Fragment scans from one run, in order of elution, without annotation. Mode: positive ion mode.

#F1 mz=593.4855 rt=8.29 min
279.233 : 999 | 280.236 : 231 | 109.101 : 156 | 261.223 : 134 | 147.118 : 131 | 95.087 : 118 | 133.103 : 100 | 149.133 : 94 | 243.210 : 87 | 209.153 : 85 | 123.119 : 80 | 165.126 : 80 | 145.104 : 65 | 135.117 : 60 | 131.086 : 55 | 121.102 : 54 | 163.151 : 53 | 210.154 : 52

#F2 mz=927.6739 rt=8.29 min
353.200 : 999 | 631.423 : 679 | 632.425 : 261 | 354.204 : 196 | 335.190 : 157 | 371.211 : 117 | 271.124 : 50 | 633.429 : 49 | 376.215 : 40

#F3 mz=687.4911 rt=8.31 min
391.245 : 999 | 319.225 : 493 | 392.250 : 206 | 320.227 : 86 | 331.221 : 48

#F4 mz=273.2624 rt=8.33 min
149.134 : 999 | 107.087 : 869 | 121.102 : 718 | 147.117 : 694 | 109.101 : 614 | 123.117 : 517 | 105.070 : 516 | 203.180 : 516 | 133.102 : 488 | 93.072 : 434 | 163.150 : 402 | 161.133 : 373 | 135.116 : 350 | 175.148 : 336 | 177.165 : 326 | 95.085 : 319 | 119.087 : 283 | 273.261 : 280

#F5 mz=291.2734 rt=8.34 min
149.134 : 999 | 107.086 : 832 | 109.102 : 662 | 163.150 : 554 | 121.102 : 534 | 123.118 : 497 | 119.087 : 428 | 95.086 : 389 | 203.181 : 384 | 147.117 : 351 | 135.119 : 344 | 133.101 : 294 | 105.070 : 269 | 177.165 : 246 | 137.133 : 197 | 191.178 : 195 | 273.259 : 180 | 93.069 : 178

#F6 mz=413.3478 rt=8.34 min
151.077 : 999 | 191.107 : 445 | 205.123 : 128 | 177.090 : 108 | 165.090 : 107 | 152.079 : 103 | 123.082 : 75 | 95.087 : 57 | 163.147 : 54 | 135.116 : 49 | 173.097 : 43 | 145.102 : 42 | 189.098 : 42 | 353.201 : 41 | 192.110 : 40 | 149.100 : 39 | 173.135 : 38 | 191.078 : 36

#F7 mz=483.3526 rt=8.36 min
187.148 : 999 | 173.133 : 486 | 247.171 : 367 | 233.155 : 340 | 191.177 : 198 | 188.155 : 195 | 155.009 : 179 | 163.151 : 149 | 189.162 : 136 | 149.135 : 131 | 341.302 : 114 | 215.181 : 114 | 203.183 : 110 | 175.146 : 105 | 121.101 : 103 | 161.137 : 96 | 147.117 : 92 | 157.101 : 87

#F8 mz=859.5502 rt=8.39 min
859.538 : 999 | 391.250 : 21 | 317.212 : 13 | 419.259 : 12 | 463.308 : 10 | 495.309 : 9 | 355.285 : 9 | 857.528 : 9 | 191.179 : 8 | 470.344 : 8 | 291.243 : 8 | 489.211 : 8 | 111.040 : 8 | 363.161 : 7 | 493.319 : 7

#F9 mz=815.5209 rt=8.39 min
815.513 : 999 | 391.247 : 34 | 347.193 : 32 | 407.208 : 30 | 552.537 : 23 | 365.199 : 16 | 553.539 : 14 | 184.076 : 11 | 363.189 : 10 | 237.029 : 8 | 219.015 : 7 | 353.210 : 7 | 408.219 : 7 | 449.210 : 7 | 449.306 : 7 | 554.538 : 7 | 341.302 : 7 | 349.211 : 6

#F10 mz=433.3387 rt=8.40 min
255.212 : 999 | 273.222 : 678 | 256.215 : 169 | 274.226 : 150 | 161.133 : 133 | 415.318 : 111 | 147.118 : 86 | 159.120 : 78 | 173.134 : 68 | 357.279 : 44 | 121.102 : 41 | 416.318 : 40 | 145.102 : 40

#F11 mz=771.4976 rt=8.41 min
397.271 : 999 | 403.361 : 193 | 398.279 : 181 | 167.068 : 167 | 623.404 : 164 | 445.358 : 138 | 184.074 : 109 | 641.413 : 109 | 393.259 : 104 | 493.311 : 104 | 391.248 : 101 | 401.222 : 100 | 402.239 : 93 | 405.251 : 92 | 429.354 : 90 | 401.254 : 88 | 449.258 : 83 | 162.022 : 82

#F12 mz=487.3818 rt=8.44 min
250.072 : 999 | 487.375 : 876 | 232.062 : 316 | 251.079 : 197 | 164.035 : 137 | 449.256 : 112 | 370.237 : 90 | 388.246 : 68 | 352.231 : 63 | 166.055 : 59 | 431.254 : 51 | 146.024 : 51 | 162.090 : 49 | 413.234 : 48 | 153.048 : 41 | 208.097 : 38 | 233.066 : 35 | 252.078 : 35

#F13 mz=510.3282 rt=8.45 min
492.312 : 999 | 236.091 : 712 | 339.268 : 482 | 177.127 : 369 | 154.052 : 333 | 136.040 : 312 | 231.175 : 310 | 149.134 : 296 | 175.150 : 294 | 201.168 : 294 | 493.313 : 275 | 321.257 : 250 | 107.087 : 241 | 121.104 : 234 | 218.081 : 231 | 161.133 : 225 | 262.107 : 220 | 135.118 : 197

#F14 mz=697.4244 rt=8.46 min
361.272 : 999 | 362.279 : 169 | 357.243 : 135 | 358.238 : 90 | 359.260 : 77 | 323.257 : 73 | 639.412 : 73 | 247.247 : 70 | 449.256 : 59 | 525.512 : 50 | 319.227 : 49 | 121.100 : 45 | 524.496 : 45 | 135.116 : 40 | 611.296 : 39 | 360.258 : 38 | 324.259 : 37 | 175.146 : 35

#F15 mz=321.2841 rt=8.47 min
121.103 : 999 | 133.102 : 758 | 147.118 : 742 | 135.118 : 722 | 145.103 : 621 | 95.086 : 618 | 105.071 : 490 | 107.085 : 483 | 119.086 : 452 | 131.087 : 437 | 93.071 : 437 | 149.134 : 388 | 109.103 : 384 | 159.119 : 349 | 189.164 : 315 | 91.055 : 311 | 187.151 : 310 | 245.229 : 302

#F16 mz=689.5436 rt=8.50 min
351.251 : 999 | 361.272 : 654 | 352.254 : 231 | 362.275 : 155 | 291.234 : 41 | 359.257 : 41 | 353.259 : 37

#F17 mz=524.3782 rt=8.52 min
184.075 : 999 | 104.108 : 157 | 185.078 : 55 | 506.359 : 36 | 125.001 : 34 | 341.305 : 33

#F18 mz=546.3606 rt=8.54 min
487.280 : 999 | 104.108 : 436 | 488.282 : 280 | 341.305 : 247 | 146.984 : 207 | 546.355 : 79 | 342.312 : 68 | 489.289 : 49 | 184.074 : 40 | 216.981 : 40 | 506.370 : 38

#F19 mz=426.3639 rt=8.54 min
426.360 : 999 | 85.030 : 585 | 324.330 : 544 | 144.102 : 381 | 325.332 : 251 | 367.285 : 130 | 265.253 : 101 | 123.117 : 100 | 111.082 : 96 | 121.102 : 93 | 163.153 : 82 | 109.099 : 79 | 149.095 : 71 | 95.086 : 69 | 115.077 : 67 | 165.091 : 66 | 368.289 : 63 | 149.136 : 60

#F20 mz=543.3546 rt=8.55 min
487.278 : 999 | 104.108 : 519 | 341.306 : 307 | 146.983 : 264 | 488.282 : 102 | 506.360 : 95 | 184.074 : 89 | 240.100 : 78 | 86.098 : 57 | 216.976 : 54 | 247.204 : 39 | 506.291 : 37 | 477.236 : 37 | 541.325 : 30

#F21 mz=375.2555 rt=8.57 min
375.250 : 999 | 249.112 : 112 | 355.209 : 71 | 93.072 : 60 | 283.264 : 60 | 122.112 : 55 | 121.103 : 50

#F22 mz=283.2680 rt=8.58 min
107.087 : 999 | 121.102 : 774 | 135.118 : 659 | 93.071 : 576 | 95.087 : 545 | 109.102 : 472 | 149.134 : 453 | 97.066 : 272 | 111.083 : 268 | 91.055 : 232 | 125.098 : 219 | 97.102 : 211 | 163.151 : 164 | 177.167 : 157 | 139.113 : 145 | 81.070 : 143 | 79.055 : 135 | 191.183 : 125

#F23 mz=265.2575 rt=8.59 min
95.086 : 999 | 121.102 : 940 | 135.119 : 792 | 107.086 : 752 | 109.103 : 672 | 93.070 : 628 | 149.133 : 565 | 247.243 : 340 | 81.069 : 270 | 91.057 : 263 | 163.148 : 206 | 105.070 : 184 | 97.101 : 165 | 139.113 : 151 | 123.121 : 148 | 191.183 : 145 | 97.066 : 138 | 150.139 : 130

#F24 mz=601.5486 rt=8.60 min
265.253 : 999 | 247.243 : 772 | 283.264 : 653 | 149.134 : 209 | 266.257 : 208 | 135.118 : 197 | 163.149 : 191 | 153.129 : 171 | 177.165 : 170 | 139.113 : 170 | 167.144 : 165 | 181.160 : 160 | 248.246 : 154 | 195.175 : 147 | 191.180 : 134 | 284.267 : 130 | 209.191 : 116 | 121.102 : 114

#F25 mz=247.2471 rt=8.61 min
107.087 : 999 | 121.102 : 798 | 93.071 : 649 | 135.119 : 585 | 91.055 : 410 | 95.086 : 346 | 149.134 : 300 | 105.072 : 252 | 109.101 : 202 | 247.243 : 164 | 163.145 : 161 | 122.105 : 113 | 81.070 : 112 | 177.166 : 111 | 191.180 : 106 | 123.120 : 104 | 92.061 : 90 | 136.121 : 88

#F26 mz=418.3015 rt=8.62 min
136.041 : 999 | 152.036 : 416 | 154.050 : 181 | 108.046 : 174 | 232.097 : 146 | 418.297 : 136 | 250.108 : 121 | 180.030 : 112 | 400.285 : 112 | 218.082 : 111 | 204.063 : 95 | 246.115 : 91 | 264.123 : 85 | 109.102 : 84 | 222.078 : 84 | 121.103 : 75 | 260.126 : 68 | 236.092 : 68

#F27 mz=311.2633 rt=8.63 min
95.086 : 999 | 109.103 : 336 | 121.103 : 270 | 93.072 : 268 | 79.054 : 193 | 107.087 : 185 | 91.056 : 170 | 81.069 : 156 | 135.118 : 150 | 123.117 : 146 | 149.137 : 84 | 96.088 : 72 | 97.066 : 68 | 105.070 : 55 | 110.106 : 47 | 251.235 : 36 | 136.123 : 35 | 111.080 : 34

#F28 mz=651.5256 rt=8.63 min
351.251 : 999 | 352.254 : 210 | 323.256 : 117

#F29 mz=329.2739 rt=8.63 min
95.087 : 999 | 109.103 : 606 | 121.101 : 341 | 107.086 : 308 | 93.071 : 248 | 135.118 : 216 | 81.070 : 196 | 123.118 : 106 | 240.268 : 101 | 91.055 : 82 | 137.135 : 76 | 96.091 : 71 | 105.072 : 64 | 149.135 : 62 | 110.107 : 59 | 97.063 : 51 | 79.055 : 51 | 97.102 : 37

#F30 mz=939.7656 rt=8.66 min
639.485 : 999 | 357.231 : 529 | 640.489 : 341 | 375.242 : 209 | 339.221 : 130 | 358.234 : 110 | 641.492 : 70 | 376.246 : 36

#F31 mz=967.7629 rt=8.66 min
667.482 : 999 | 357.232 : 552 | 668.484 : 372 | 639.487 : 289 | 375.243 : 197 | 339.221 : 153 | 640.490 : 110 | 358.236 : 102 | 669.484 : 90 | 376.245 : 35

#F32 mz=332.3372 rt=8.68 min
240.269 : 999 | 91.055 : 382 | 241.273 : 194 | 119.087 : 68 | 92.059 : 52 | 135.117 : 34 | 121.100 : 34 | 109.104 : 31 | 191.112 : 31

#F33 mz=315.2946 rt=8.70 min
95.087 : 999 | 109.102 : 886 | 135.120 : 543 | 107.085 : 411 | 93.072 : 400 | 121.101 : 376 | 149.134 : 266 | 123.119 : 222 | 131.088 : 199 | 163.150 : 152 | 81.071 : 146 | 261.257 : 131 | 94.076 : 127 | 105.069 : 90 | 91.055 : 80 | 119.084 : 78 | 96.086 : 74 | 111.082 : 72

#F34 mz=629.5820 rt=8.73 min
261.258 : 999 | 121.102 : 556 | 109.102 : 542 | 135.118 : 415 | 297.282 : 318 | 95.087 : 303 | 279.270 : 284 | 123.118 : 228 | 107.087 : 187 | 137.135 : 166 | 262.263 : 162 | 149.133 : 160 | 97.102 : 113 | 165.167 : 100 | 163.151 : 99 | 179.181 : 96 | 96.090 : 79 | 150.137 : 75

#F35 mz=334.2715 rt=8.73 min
240.269 : 999 | 332.330 : 506 | 91.055 : 445 | 241.273 : 221 | 98.976 : 121 | 95.084 : 120 | 119.087 : 112 | 295.195 : 104 | 109.103 : 67 | 267.161 : 67 | 131.087 : 65 | 107.086 : 57 | 93.072 : 53 | 92.061 : 50 | 105.069 : 46 | 145.096 : 45 | 168.124 : 43 | 296.199 : 43

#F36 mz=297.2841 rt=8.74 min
95.086 : 999 | 93.070 : 849 | 107.086 : 740 | 121.102 : 706 | 109.102 : 663 | 135.117 : 549 | 149.134 : 426 | 91.056 : 379 | 123.116 : 365 | 111.119 : 185 | 87.046 : 181 | 105.073 : 159 | 81.070 : 141 | 122.105 : 136 | 125.095 : 134 | 261.262 : 115 | 151.151 : 92 | 96.091 : 86

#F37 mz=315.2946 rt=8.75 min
95.087 : 999 | 109.103 : 582 | 121.102 : 512 | 135.119 : 447 | 93.070 : 313 | 107.088 : 254 | 149.135 : 178 | 81.070 : 150 | 96.091 : 109 | 123.118 : 82 | 79.054 : 80 | 137.135 : 74 | 261.263 : 63 | 111.086 : 61 | 105.071 : 58 | 97.101 : 55 | 91.054 : 55 | 136.121 : 50

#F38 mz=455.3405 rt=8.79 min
455.335 : 999 | 115.037 : 186 | 317.175 : 67 | 165.095 : 54 | 149.100 : 53 | 143.089 : 53 | 363.289 : 49 | 133.097 : 47 | 159.118 : 46 | 131.006 : 46 | 295.193 : 42 | 321.275 : 41 | 139.108 : 40 | 301.252 : 40 | 93.071 : 38 | 365.199 : 36 | 438.268 : 36 | 103.044 : 35

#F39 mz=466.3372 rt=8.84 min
294.316 : 999 | 295.320 : 193 | 312.323 : 179 | 165.094 : 76 | 155.012 : 64 | 392.296 : 56 | 466.335 : 48 | 448.323 : 47 | 313.326 : 47 | 98.987 : 37 | 296.323 : 36 | 166.095 : 31

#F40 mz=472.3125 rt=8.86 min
196.062 : 999 | 178.051 : 406 | 472.307 : 241 | 372.255 : 110 | 197.064 : 104 | 134.061 : 83 | 179.056 : 81 | 160.038 : 80 | 238.073 : 69 | 220.059 : 50 | 153.043 : 43 | 454.302 : 36 | 354.254 : 36 | 373.253 : 35

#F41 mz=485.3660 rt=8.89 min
321.276 : 999 | 322.278 : 177 | 483.342 : 64 | 144.080 : 53 | 384.216 : 50 | 109.099 : 40 | 323.285 : 31 | 186.069 : 31

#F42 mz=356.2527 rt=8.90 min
98.977 : 999 | 333.211 : 403 | 116.987 : 383 | 134.997 : 246 | 197.119 : 110 | 153.008 : 110 | 119.086 : 90 | 105.069 : 86 | 95.088 : 84 | 159.004 : 78 | 334.226 : 75 | 133.105 : 71 | 158.103 : 70 | 149.133 : 69 | 188.114 : 66 | 319.156 : 63 | 315.203 : 62 | 277.247 : 62

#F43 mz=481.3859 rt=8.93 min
144.082 : 999 | 203.119 : 162 | 145.085 : 145 | 156.081 : 82 | 174.091 : 61 | 350.309 : 56 | 165.092 : 56 | 321.278 : 34

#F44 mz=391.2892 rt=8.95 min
137.061 : 999 | 177.092 : 640 | 165.093 : 406 | 191.109 : 334 | 163.077 : 182 | 138.066 : 93 | 178.095 : 72 | 149.099 : 59 | 164.082 : 48 | 205.126 : 47 | 166.094 : 46 | 192.113 : 38 | 203.105 : 35 | 373.274 : 33 | 121.067 : 33 | 109.067 : 33

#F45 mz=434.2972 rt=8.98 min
136.041 : 999 | 154.050 : 332 | 141.129 : 199 | 199.115 : 153 | 416.278 : 121 | 137.044 : 106 | 253.252 : 95 | 157.068 : 79 | 245.223 : 78 | 108.046 : 56 | 105.072 : 52 | 133.101 : 51 | 263.244 : 49 | 95.087 : 46 | 166.053 : 45 | 241.161 : 44 | 417.283 : 41 | 109.101 : 39

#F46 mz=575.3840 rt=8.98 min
575.377 : 999 | 517.372 : 118 | 518.376 : 38 | 490.237 : 30 | 239.090 : 28 | 472.259 : 20 | 333.217 : 19 | 446.262 : 17 | 353.228 : 17 | 250.966 : 15 | 491.266 : 15 | 385.288 : 15 | 304.297 : 15 | 259.083 : 14 | 223.101 : 14 | 276.188 : 14 | 403.232 : 14 | 126.050 : 14

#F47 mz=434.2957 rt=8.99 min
136.041 : 999 | 154.052 : 408 | 141.129 : 145 | 137.044 : 96 | 123.117 : 93 | 108.045 : 88 | 416.282 : 85 | 276.158 : 69 | 109.103 : 62 | 253.255 : 57 | 95.086 : 54 | 133.103 : 53 | 107.086 : 48 | 235.243 : 42 | 161.134 : 42 | 245.225 : 41 | 147.120 : 39 | 398.270 : 38

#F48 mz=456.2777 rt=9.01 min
456.271 : 999 | 438.260 : 646 | 439.265 : 138 | 165.092 : 98 | 440.264 : 40 | 175.152 : 29 | 149.098 : 28 | 361.280 : 27 | 95.086 : 26 | 173.132 : 24 | 298.254 : 23 | 121.101 : 22 | 158.115 : 21

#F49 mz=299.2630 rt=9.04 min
109.103 : 999 | 95.086 : 885 | 141.128 : 828 | 107.087 : 610 | 123.118 : 512 | 105.070 : 430 | 133.103 : 408 | 119.086 : 353 | 161.135 : 339 | 147.117 : 307 | 81.070 : 289 | 235.240 : 279 | 91.055 : 254 | 183.175 : 245 | 93.072 : 208 | 135.119 : 202 | 137.132 : 194 | 253.253 : 189

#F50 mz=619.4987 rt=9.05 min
321.240 : 999 | 322.244 : 202 | 540.006 : 51

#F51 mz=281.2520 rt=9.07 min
95.086 : 999 | 109.102 : 872 | 91.054 : 646 | 105.072 : 610 | 123.116 : 577 | 107.086 : 560 | 121.103 : 405 | 133.103 : 356 | 81.070 : 320 | 147.119 : 303 | 119.086 : 293 | 79.054 : 273 | 93.071 : 263 | 96.090 : 188 | 123.083 : 138 | 137.097 : 120 | 175.150 : 120 | 141.129 : 119

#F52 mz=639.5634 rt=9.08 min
299.259 : 999 | 141.129 : 353 | 253.254 : 289 | 281.248 : 284 | 263.238 : 237 | 245.228 : 213 | 300.263 : 186 | 323.295 : 173 | 135.118 : 119 | 123.118 : 113 | 121.102 : 112 | 109.103 : 108 | 287.274 : 106 | 95.087 : 94 | 175.150 : 83 | 161.134 : 83 | 147.118 : 74 | 149.134 : 74

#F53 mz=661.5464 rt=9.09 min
321.241 : 999 | 322.244 : 191 | 363.287 : 154 | 364.291 : 36

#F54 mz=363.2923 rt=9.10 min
363.288 : 999 | 321.213 : 266 | 322.217 : 209 | 98.977 : 166 | 199.131 : 109 | 323.215 : 95 | 190.135 : 91 | 93.068 : 89 | 151.121 : 85 | 230.116 : 81 | 355.212 : 72 | 225.116 : 71 | 179.062 : 69 | 307.197 : 69 | 171.114 : 66 | 181.119 : 65 | 355.187 : 65 | 356.223 : 63

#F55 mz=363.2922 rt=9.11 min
363.288 : 999 | 321.216 : 368 | 98.977 : 236 | 178.129 : 164 | 322.218 : 162 | 181.125 : 157 | 190.128 : 130 | 109.102 : 113 | 91.055 : 97 | 95.088 : 86 | 161.120 : 86 | 323.213 : 68 | 160.121 : 64 | 303.200 : 63 | 169.125 : 61 | 179.143 : 57 | 191.136 : 57 | 347.229 : 54

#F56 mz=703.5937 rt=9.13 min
363.288 : 999 | 364.292 : 226 | 360.280 : 113 | 360.782 : 68

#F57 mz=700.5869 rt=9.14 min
363.288 : 999 | 360.280 : 251 | 360.782 : 111 | 364.291 : 102 | 199.137 : 57 | 190.131 : 57

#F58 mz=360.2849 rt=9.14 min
321.212 : 999 | 190.133 : 741 | 169.125 : 718 | 178.131 : 684 | 160.122 : 511 | 98.977 : 497 | 181.128 : 390 | 121.103 : 270 | 109.103 : 270 | 322.216 : 255 | 172.122 : 234 | 95.088 : 221 | 303.203 : 217 | 151.114 : 202 | 134.996 : 187 | 175.125 : 176 | 91.056 : 144 | 358.364 : 142

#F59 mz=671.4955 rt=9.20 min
373.236 : 999 | 374.238 : 178 | 321.242 : 146 | 125.023 : 38 | 375.241 : 38 | 322.246 : 30

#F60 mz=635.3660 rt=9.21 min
355.217 : 999 | 321.243 : 706 | 337.206 : 297 | 373.226 : 289 | 575.334 : 275 | 423.290 : 229 | 337.273 : 184 | 356.222 : 183 | 338.206 : 107 | 322.244 : 106 | 337.112 : 98 | 231.093 : 93 | 337.163 : 87 | 299.087 : 84 | 424.292 : 80 | 297.076 : 78 | 576.344 : 74 | 313.109 : 65

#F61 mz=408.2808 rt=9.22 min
152.036 : 999 | 136.041 : 773 | 154.052 : 248 | 180.030 : 210 | 390.269 : 191 | 218.083 : 108 | 137.047 : 107 | 222.076 : 101 | 155.055 : 99 | 135.120 : 98 | 250.109 : 97 | 372.263 : 97 | 165.098 : 94 | 348.257 : 93 | 236.091 : 89 | 121.101 : 85 | 373.255 : 79 | 190.086 : 79

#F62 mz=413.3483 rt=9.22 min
177.094 : 999 | 191.109 : 337 | 151.076 : 267 | 355.220 : 179 | 203.108 : 152 | 123.082 : 83 | 217.123 : 70 | 165.091 : 68 | 131.082 : 63 | 152.086 : 54 | 337.216 : 53 | 204.982 : 51 | 121.108 : 49 | 173.107 : 49 | 331.270 : 46 | 145.104 : 45 | 204.111 : 42 | 373.212 : 42

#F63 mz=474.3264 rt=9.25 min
196.062 : 999 | 178.052 : 559 | 160.041 : 109 | 197.066 : 92 | 134.061 : 72 | 179.056 : 51 | 153.045 : 46 | 132.046 : 39

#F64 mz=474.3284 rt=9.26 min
196.062 : 999 | 178.052 : 606 | 160.041 : 138 | 197.066 : 107 | 134.062 : 80 | 153.044 : 51 | 179.056 : 49 | 132.047 : 44

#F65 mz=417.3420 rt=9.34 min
137.061 : 999 | 177.091 : 223 | 191.105 : 221 | 109.066 : 126 | 165.093 : 112 | 138.067 : 94 | 137.031 : 79 | 355.217 : 66 | 295.148 : 64 | 135.118 : 63 | 151.075 : 63 | 321.216 : 59 | 176.080 : 57 | 213.163 : 54 | 359.205 : 53 | 175.079 : 52 | 149.095 : 49 | 101.057 : 49

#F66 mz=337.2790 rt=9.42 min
95.088 : 999 | 109.103 : 877 | 133.102 : 713 | 121.102 : 693 | 119.088 : 689 | 93.071 : 530 | 107.088 : 517 | 91.056 : 509 | 81.071 : 451 | 135.120 : 435 | 105.069 : 396 | 147.118 : 368 | 161.136 : 270 | 123.119 : 246 | 259.244 : 239 | 203.038 : 180 | 149.132 : 152 | 122.109 : 150

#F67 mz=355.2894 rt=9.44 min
121.103 : 999 | 109.102 : 984 | 95.087 : 892 | 93.071 : 800 | 135.119 : 799 | 105.071 : 681 | 133.104 : 667 | 107.087 : 658 | 119.088 : 590 | 91.056 : 511 | 147.118 : 492 | 161.135 : 249 | 149.135 : 225 | 123.118 : 209 | 259.243 : 205 | 81.069 : 187 | 163.151 : 174 | 177.166 : 145

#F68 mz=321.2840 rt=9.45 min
95.086 : 999 | 105.072 : 797 | 109.103 : 703 | 91.056 : 669 | 93.072 : 598 | 133.102 : 502 | 107.086 : 496 | 321.281 : 465 | 113.061 : 447 | 119.088 : 375 | 121.102 : 339 | 81.072 : 321 | 117.072 : 317 | 79.055 : 299 | 145.105 : 290 | 131.087 : 247 | 135.116 : 217 | 95.050 : 207

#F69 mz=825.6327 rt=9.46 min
471.346 : 999 | 472.351 : 330 | 376.320 : 317 | 377.324 : 88 | 470.339 : 70 | 377.268 : 57 | 473.352 : 56 | 321.280 : 32

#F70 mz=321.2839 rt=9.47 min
95.087 : 999 | 91.056 : 544 | 93.071 : 535 | 105.072 : 527 | 109.103 : 511 | 107.087 : 386 | 119.087 : 374 | 113.062 : 296 | 81.071 : 270 | 133.103 : 267 | 321.281 : 257 | 121.102 : 247 | 131.088 : 193 | 145.103 : 177 | 147.119 : 169 | 95.050 : 148 | 87.046 : 146 | 135.119 : 145

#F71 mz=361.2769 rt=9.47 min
361.273 : 999 | 98.975 : 244 | 116.987 : 145 | 189.128 : 112 | 134.997 : 107 | 119.088 : 44 | 262.268 : 39 | 109.096 : 34 | 111.115 : 32 | 153.008 : 31 | 150.137 : 29 | 81.074 : 28 | 135.116 : 28 | 124.121 : 27 | 135.037 : 26 | 196.989 : 26 | 175.149 : 25 | 176.984 : 25

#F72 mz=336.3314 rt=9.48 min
95.087 : 999 | 109.103 : 662 | 121.103 : 398 | 133.104 : 357 | 119.088 : 334 | 147.122 : 299 | 135.120 : 291 | 97.103 : 259 | 105.070 : 255 | 123.119 : 212 | 107.084 : 208 | 91.056 : 190 | 137.097 : 185 | 93.071 : 170 | 319.298 : 170 | 175.147 : 158 | 161.133 : 157 | 111.082 : 149

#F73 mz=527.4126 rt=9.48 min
189.124 : 999 | 198.129 : 945 | 358.265 : 623 | 377.238 : 363 | 358.766 : 253 | 98.977 : 218 | 378.243 : 87 | 335.227 : 67 | 359.269 : 66 | 116.988 : 62 | 207.137 : 55 | 321.279 : 51 | 134.999 : 50 | 210.140 : 46 | 191.121 : 40 | 190.126 : 37 | 177.125 : 36 | 95.088 : 35

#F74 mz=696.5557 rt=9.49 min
358.265 : 999 | 361.273 : 924 | 358.767 : 436 | 198.129 : 321 | 189.124 : 162 | 359.268 : 120 | 362.276 : 87 | 377.237 : 72

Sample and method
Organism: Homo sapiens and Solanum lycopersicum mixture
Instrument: maXis
Preparation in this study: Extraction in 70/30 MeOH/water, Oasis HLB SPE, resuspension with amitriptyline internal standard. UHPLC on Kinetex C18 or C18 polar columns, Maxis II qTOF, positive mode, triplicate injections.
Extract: 70/30 methanol/water, SPE Oasis HLB
Serum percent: 25
Material: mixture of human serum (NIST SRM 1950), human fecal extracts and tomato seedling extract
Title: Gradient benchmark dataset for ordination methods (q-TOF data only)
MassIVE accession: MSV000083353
